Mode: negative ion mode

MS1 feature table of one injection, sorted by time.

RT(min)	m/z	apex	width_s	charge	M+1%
17.72	1020.769	2.7e1	5	-	-
17.72	1060.789	2.3e1	6	-	-
17.72	942.742	2.3e1	5	-	-
17.72	1154.807	2.2e1	3	-	-
17.72	981.786	6.2e1	7	-	-
17.72	763.572	6.1e1	10	-	-
17.72	860.597	5.2e1	6	-	-
17.72	1065.765	5.2e1	4	-	-
17.72	861.609	5.0e1	6	-	-
17.72	895.700	4.1e1	7	-	-
17.72	832.634	3.2e1	5	-	-
17.72	1296.917	2.8e1	3	-	-
17.72	958.733	2.2e1	6	-	-
17.72	1039.787	2.0e1	3	-	-
17.73	629.463	7.1e1	4	-	-
17.73	1239.887	6.4e1	5	-	-
17.73	1118.849	5.6e1	5	-	-
17.73	1163.863	5.2e1	13	-	-
17.73	1005.763	4.7e1	5	-	-
17.73	1337.999	4.2e1	4	1	78
17.73	1227.872	3.5e1	4	-	-
17.73	1158.859	3.4e1	5	-	-
17.73	1025.761	3.0e1	5	-	-
17.73	815.574	2.8e1	8	-	-
17.73	136.893	2.6e1	7	-	-
17.74	711.515	5.6e1	3	-	-
17.74	1233.823	5.0e1	6	-	-
17.74	1036.771	4.7e1	4	-	-
17.74	831.600	4.5e1	6	-	-
17.74	263.171	2.5e1	11	-	-
17.74	1045.783	2.3e1	5	-	-
17.74	808.630	2.0e1	4	-	-
17.75	1211.920	7.4e1	4	-	-
17.75	983.781	5.6e1	4	-	-
17.75	1235.847	4.3e1	6	-	-
17.75	1254.906	3.8e1	7	-	-
17.75	1178.850	2.8e1	3	-	-
17.76	1162.872	6.8e1	8	-	-
17.76	859.593	6.7e1	5	-	-
17.76	796.419	5.2e1	6	-	-
17.76	1115.834	4.9e1	14	-	-
17.76	881.727	4.4e1	2	-	-
17.76	1070.808	2.8e1	4	-	-
17.76	897.712	2.3e1	5	-	-
17.77	1051.810	6.8e1	19	-	-
17.77	1129.827	5.0e1	3	-	-
17.77	982.790	4.3e1	6	-	-
17.77	1226.920	3.8e1	4	-	-
17.77	1023.773	3.3e1	5	-	-
17.78	968.799	5.1e1	3	-	-
17.78	1066.754	4.8e1	4	-	-
17.78	713.512	4.8e1	4	-	-
17.78	1058.800	4.3e1	5	1	98
17.78	1153.852	3.7e1	6	-	-
17.78	1155.840	5.9e1	7	-	-
17.79	134.898	6.3e1	4	-	-
17.79	1145.840	4.7e1	4	-	-
17.79	1019.761	3.4e1	3	-	-
17.79	712.528	2.5e1	3	-	-
17.83	376.803	6.5e1	3	-	-
17.84	742.574	6.9e1	2	-	-
17.84	103.925	5.5e1	4	-	-
17.85	115.924	2.8e1	9	-	-
17.86	560.687	6.8e1	7	-	-
17.86	416.792	6.3e1	3	-	-
17.86	300.876	3.9e1	3	-	-
17.87	170.874	6.7e1	7	-	-
17.88	287.801	6.3e1	5	-	-
17.88	163.846	6.2e1	5	-	-
17.88	591.644	2.3e1	5	-	-
17.89	170.838	3.9e1	4	-	-
17.89	207.840	6.5e1	6	-	-
17.89	189.865	4.8e1	3	-	-
17.89	410.771	3.6e1	4	-	-
17.90	122.897	7.0e1	5	-	-
17.90	187.862	6.8e1	3	-	-
17.90	123.904	4.8e1	3	-	-
17.90	558.692	4.4e1	8	-	-
17.90	689.611	4.2e1	4	-	-
17.90	289.798	3.9e1	7	-	-
17.90	153.903	3.1e1	4	-	-
17.90	354.769	2.6e1	7	-	-
17.91	646.629	4.9e1	4	-	-
17.91	208.842	4.4e1	3	-	-
17.91	800.557	4.4e1	3	-	-
17.91	443.755	3.6e1	4	-	-
17.91	135.906	3.2e1	9	-	-
17.91	903.468	2.0e1	5	-	-
17.92	531.697	6.5e1	5	-	-
17.92	656.701	6.0e1	3	-	-
17.92	261.875	3.9e1	9	-	-
17.92	888.495	2.6e1	3	-	-
17.92	629.614	2.6e1	4	-	-
17.92	517.690	2.4e1	5	-	-
17.92	857.502	2.0e1	5	-	-
17.93	172.874	5.9e1	6	-	-
17.93	533.709	5.6e1	8	-	-
17.93	129.883	4.3e1	5	-	-
17.93	347.803	4.1e1	10	-	-
17.93	100.938	3.9e1	8	-	-
17.93	742.565	3.9e1	7	-	-
17.93	728.579	3.5e1	4	-	-
17.93	765.566	3.0e1	3	-	-
17.93	130.892	3.0e1	8	-	-
17.93	747.557	2.4e1	3	-	-
17.93	146.886	2.1e1	4	-	-
17.94	706.610	4.4e1	8	-	-
17.94	556.706	3.6e1	5	-	-
17.94	330.801	3.0e1	4	-	-
17.94	245.805	2.8e1	7	-	-
17.94	171.878	2.6e1	4	-	-
17.94	746.551	2.6e1	5	-	-
17.94	700.628	2.5e1	8	-	-
17.94	687.644	6.7e1	4	-	-
17.94	759.585	6.4e1	12	-	-
17.94	566.716	6.3e1	10	-	-
17.94	379.787	6.2e1	7	1	40
17.94	638.653	5.7e1	3	-	-
17.94	480.721	4.9e1	3	-	-
17.94	182.901	4.6e1	5	-	-
17.94	508.724	4.4e1	4	-	-
17.94	377.804	4.1e1	6	-	-
17.94	621.643	3.7e1	5	-	-
17.94	376.800	3.6e1	8	-	-
17.94	346.796	3.4e1	4	-	-
17.94	786.570	3.1e1	3	-	-
17.94	623.658	2.5e1	3	-	-
17.94	101.943	2.4e1	12	-	-
17.95	537.718	6.9e1	8	1	53
17.95	145.933	5.7e1	13	-	-
17.95	726.586	4.8e1	4	-	-
17.95	833.553	4.6e1	2	-	-
17.95	673.639	4.5e1	6	-	-
17.95	703.631	4.4e1	11	-	-
17.95	172.877	4.1e1	5	-	-
17.95	648.621	4.0e1	5	-	-
17.95	527.720	3.1e1	4	-	-
17.95	691.628	2.4e1	3	-	-
17.95	801.559	2.2e1	4	-	-
17.96	138.907	3.4e1	7	-	-
17.96	391.782	3.3e1	4	-	-
17.96	162.936	3.0e1	7	-	-
17.96	100.955	1.7e1	11	-	-
17.97	421.802	4.8e1	5	-	-
17.97	639.656	3.2e1	6	-	-
17.97	704.624	3.1e1	4	-	-
17.97	653.633	2.4e1	5	-	-
17.98	699.632	5.8e1	7	-	-
17.98	800.574	5.0e1	6	-	-
17.98	757.589	4.4e1	5	-	-
17.98	640.663	3.5e1	4	-	-
17.98	790.581	3.2e1	4	-	-
17.98	981.486	1.9e1	4	-	-
17.99	364.804	5.6e1	9	-	-
17.99	554.718	5.4e1	6	-	-
17.99	571.703	3.0e1	5	-	-
17.99	858.497	2.3e1	3	-	-
17.99	206.978	2.0e1	5	-	-
18.00	336.862	7.4e1	5	-	-
18.00	626.659	3.2e1	3	-	-
18.00	919.490	2.0e1	3	-	-
18.00	671.643	7.3e1	4	1	37
18.00	260.869	3.0e1	7	-	-
18.00	756.571	2.9e1	8	-	-
18.00	395.792	2.7e1	3	-	-
18.00	278.861	2.3e1	6	-	-
18.01	669.648	4.0e1	5	-	-
18.01	354.778	1.4e1	7	-	-
18.02	363.795	3.7e1	6	-	-
18.02	571.717	3.4e1	4	-	-
18.02	605.652	2.6e1	5	-	-
18.02	636.646	2.4e1	4	-	-
18.03	480.723	5.2e1	5	-	-
18.03	638.653	3.9e1	8	-	-
18.03	718.631	3.7e1	4	-	-
18.03	640.649	3.6e1	3	-	-
18.03	335.798	3.5e1	8	-	-
18.03	171.878	2.0e1	7	-	-
18.03	456.766	2.0e1	4	-	-
18.03	740.574	1.7e1	4	-	-
18.04	469.785	7.3e1	7	-	-
18.04	554.726	4.8e1	4	-	-
18.04	219.874	2.9e1	5	-	-
18.04	586.713	2.7e1	6	-	-
18.04	129.886	2.5e1	6	-	-
18.04	758.584	2.1e1	4	-	-
18.04	146.885	1.8e1	2	-	-
18.04	661.605	1.6e1	4	-	-
18.04	252.838	1.2e1	8	-	-
18.05	424.790	6.0e1	5	-	-
18.05	804.562	3.7e1	6	-	-
18.05	103.925	2.8e1	3	-	-
18.05	573.685	1.8e1	2	-	-
18.05	118.946	1.4e1	9	-	-
18.05	525.724	6.4e1	9	-	-
18.05	435.736	3.4e1	4	-	-
18.05	653.637	9.6e0	5	-	-
18.06	508.715	3.2e1	5	-	-
18.06	363.799	2.3e1	4	-	-
18.06	701.616	2.2e1	4	-	-
18.06	675.618	2.2e1	5	-	-
18.06	331.800	1.9e1	4	-	-
18.06	542.721	1.5e1	5	-	-
18.07	727.577	2.0e1	5	-	-
18.08	687.649	4.1e1	6	-	-
18.08	685.646	3.0e1	2	-	-
18.08	742.575	2.0e1	4	-	-
18.08	607.665	1.9e1	4	-	-
18.08	860.514	1.2e1	5	-	-
18.08	989.455	1.2e1	4	-	-
18.09	455.797	2.3e1	5	-	-
18.09	274.856	1.8e1	6	-	-
18.10	726.580	2.3e1	4	-	-
18.10	380.796	1.9e1	3	-	-
18.10	560.687	1.6e1	6	-	-
18.10	845.531	1.1e1	5	-	-
18.11	137.012	4.9e1	23	-	-
18.11	117.936	1.4e1	7	-	-
18.11	105.937	1.3e1	7	-	-
18.11	788.569	3.1e1	5	-	-
18.11	755.587	2.2e1	3	-	-
18.11	378.776	1.8e1	6	-	-
18.11	493.721	1.4e1	5	-	-
18.12	219.881	1.9e1	7	-	-
18.12	260.868	1.6e1	6	-	-
18.13	759.566	2.3e1	4	-	-
18.13	523.722	2.1e1	4	-	-
18.13	186.882	1.5e1	5	-	-
18.13	622.651	1.4e1	6	-	-
18.13	616.708	1.3e1	8	-	-
18.14	146.883	1.3e1	3	-	-
18.15	420.788	3.8e1	5	-	-
18.15	190.877	1.4e1	4	-	-
18.15	270.850	1.3e1	3	-	-
18.15	162.893	1.2e1	2	-	-
18.16	408.784	3.3e1	4	-	-
18.16	100.935	1.7e1	9	-	-
18.16	471.766	7.1e0	4	-	-
18.17	103.924	2.8e1	13	-	-
18.17	656.669	2.2e1	4	-	-
18.17	425.793	1.1e1	7	-	-
18.17	165.907	7.1e0	4	-	-
18.18	421.793	1.3e1	3	-	-
18.18	178.980	6.1e0	5	-	-
18.19	262.861	6.4e1	8	-	-
18.19	159.900	9.3e0	11	-	-
18.19	681.596	6.9e0	5	-	-
18.20	459.756	2.5e1	5	-	-
18.20	290.800	2.4e1	6	1	33
18.20	183.019	1.6e1	6	-	-
18.21	422.794	1.3e1	5	-	-
18.22	453.785	4.2e1	6	-	-
18.22	364.798	3.0e1	5	-	-
18.22	636.646	6.1e0	9	-	-
18.23	183.022	1.6e1	8	-	-
18.23	332.812	1.0e1	8	-	-
18.23	144.944	1.0e1	5	-	-
18.23	118.946	1.0e1	3	-	-
18.23	303.868	9.1e0	7	-	-
18.23	162.933	8.1e0	4	-	-
18.23	494.796	5.1e0	4	-	-
18.24	658.656	1.6e1	2	-	-
18.24	161.890	8.1e0	4	-	-
18.25	130.891	1.2e1	9	-	-
18.25	705.621	6.1e0	4	-	-
18.26	379.787	1.7e1	6	-	-
18.26	105.938	1.2e1	11	-	-
18.26	527.717	1.1e1	9	-	-
18.26	616.695	1.1e1	5	-	-
18.26	171.877	1.0e1	4	-	-
18.26	334.871	7.6e0	4	-	-
18.26	119.000	6.1e0	7	-	-
18.27	533.731	9.1e0	4	-	-
18.27	116.932	2.0e1	22	-	-
18.27	136.916	1.2e1	7	-	-
18.27	294.835	1.2e1	7	-	-
18.27	206.923	5.2e0	3	-	-
18.28	334.789	2.6e1	5	-	-
18.28	362.793	1.1e1	7	-	-
18.29	480.718	1.5e1	5	-	-
18.29	145.883	1.0e1	4	-	-
18.29	345.805	5.6e0	5	-	-
18.30	180.910	1.1e1	6	-	-
18.31	262.864	4.1e1	13	-	-
18.31	613.701	1.2e1	5	-	-
18.32	206.973	2.1e1	4	-	-
18.32	654.626	1.0e1	7	-	-
18.32	611.647	8.1e0	5	-	-
18.32	607.662	7.1e0	6	-	-
18.33	291.817	8.1e0	3	-	-
18.33	261.869	7.1e0	4	-	-
18.34	677.626	8.1e0	6	-	-
18.35	571.691	8.1e0	5	-	-
18.36	152.900	3.1e1	23	-	-
18.36	116.928	1.9e1	6	-	-
18.36	658.650	1.1e1	5	-	-
18.36	115.924	9.9e0	6	-	-
18.36	234.913	6.1e0	6	-	-
18.37	352.850	2.3e1	5	-	-
18.37	183.014	1.9e1	8	-	-
18.37	160.897	1.6e1	5	-	-
18.38	162.896	2.0e1	23	-	-
18.38	605.652	8.3e0	5	-	-
18.38	291.806	6.1e0	7	-	-
18.39	496.724	1.2e1	5	-	-
18.39	178.983	1.1e1	2	-	-
18.39	278.865	9.4e0	3	-	-
18.40	364.807	1.9e1	4	-	-
18.40	206.981	1.7e1	10	-	-
18.40	716.624	1.0e1	5	-	-
18.40	387.791	6.1e0	8	-	-
18.42	334.790	2.1e1	2	-	-
18.43	101.945	1.0e1	4	-	-
18.43	362.802	7.1e0	5	-	-
18.45	145.933	1.8e1	6	-	-
18.45	206.977	1.7e1	4	-	-
18.46	263.870	4.4e1	11	-	-
18.46	130.891	8.1e0	8	-	-
18.46	117.932	8.1e0	5	-	-
18.46	144.898	7.7e0	3	-	-
18.47	134.993	1.6e1	9	-	-
18.48	218.871	2.9e1	6	-	-
18.48	469.784	1.7e1	3	-	-
18.48	156.897	1.3e1	4	-	-
18.48	105.937	1.0e1	6	-	-
18.48	118.944	6.1e0	2	-	-
18.49	424.788	1.1e1	4	-	-
18.49	129.886	1.0e1	6	-	-
18.49	144.945	6.1e0	5	-	-
18.50	145.936	1.5e1	8	-	-
18.51	180.907	1.1e1	3	-	-
18.52	183.020	2.2e1	7	-	-
18.52	342.798	7.9e0	4	-	-
18.52	455.796	7.1e0	5	-	-
18.53	158.895	1.2e1	7	-	-
18.54	100.935	1.0e1	4	-	-
18.54	484.750	6.1e0	3	-	-
18.55	146.940	4.0e1	19	-	-
18.55	129.883	8.4e0	3	-	-
18.56	162.988	1.1e1	10	-	-
18.56	105.936	7.1e0	4	-	-
18.56	270.861	6.1e0	5	-	-
18.57	150.920	9.1e0	11	-	-
18.57	186.886	7.1e0	4	-	-
18.57	180.904	6.1e0	3	-	-
18.58	307.861	2.9e1	12	-	-
18.58	160.903	1.4e1	4	-	-
18.58	118.994	1.0e1	6	-	-
18.59	117.943	9.1e0	4	-	-
18.60	100.954	9.7e0	3	-	-
18.60	144.905	8.1e0	3	-	-
18.61	104.929	8.1e0	5	-	-
18.62	174.885	1.9e1	4	-	-
18.62	290.809	7.1e0	4	-	-
18.63	160.895	1.7e1	4	-	-
18.64	364.803	7.1e0	4	-	-
18.65	134.989	1.5e1	12	-	-
18.65	469.791	1.3e1	5	-	-
18.65	156.893	1.2e1	6	-	-
18.68	174.880	1.6e1	4	-	-
18.69	145.933	1.5e1	4	-	-
18.70	570.699	1.1e1	5	-	-
18.71	150.917	9.1e0	4	-	-
18.71	159.900	1.3e1	4	-	-
18.72	173.871	2.8e1	4	-	-
18.72	352.856	1.4e1	8	-	-
18.73	217.866	3.1e1	11	-	-
18.73	100.957	5.3e0	4	-	-
18.74	453.800	1.3e1	8	-	-
18.74	118.999	8.1e0	7	-	-
18.74	105.937	6.1e0	8	-	-
18.76	173.875	2.8e1	16	-	-
18.76	218.875	1.9e1	4	-	-
18.76	164.896	1.1e1	5	-	-
18.76	159.896	1.1e1	4	-	-
18.77	162.982	1.3e1	4	-	-
18.81	137.011	5.9e1	66	-	-
18.81	145.937	1.4e1	9	-	-
18.81	134.991	1.4e1	6	-	-
18.82	158.893	9.1e0	9	-	-
18.82	100.934	6.1e0	4	-	-
18.82	570.716	6.1e0	4	-	-
18.83	206.979	2.1e1	12	-	-
18.84	336.870	5.8e0	5	-	-
18.85	217.867	1.8e1	4	-	-
18.85	178.983	1.0e1	4	-	-
18.85	178.851	7.1e0	4	-	-
18.85	161.894	6.1e0	5	-	-
18.86	162.898	2.2e1	4	-	-
18.86	160.894	1.1e1	4	-	-
18.86	105.938	7.1e0	5	-	-
18.87	116.929	2.1e1	5	-	-
18.87	159.902	9.1e0	6	-	-
18.87	104.935	5.9e0	4	-	-
18.87	145.932	1.3e1	6	-	-
18.89	156.896	1.2e1	8	-	-
18.89	164.901	9.1e0	5	-	-
18.89	101.955	6.1e0	5	-	-
18.92	134.989	1.8e1	7	-	-
18.92	118.992	9.5e0	5	-	-
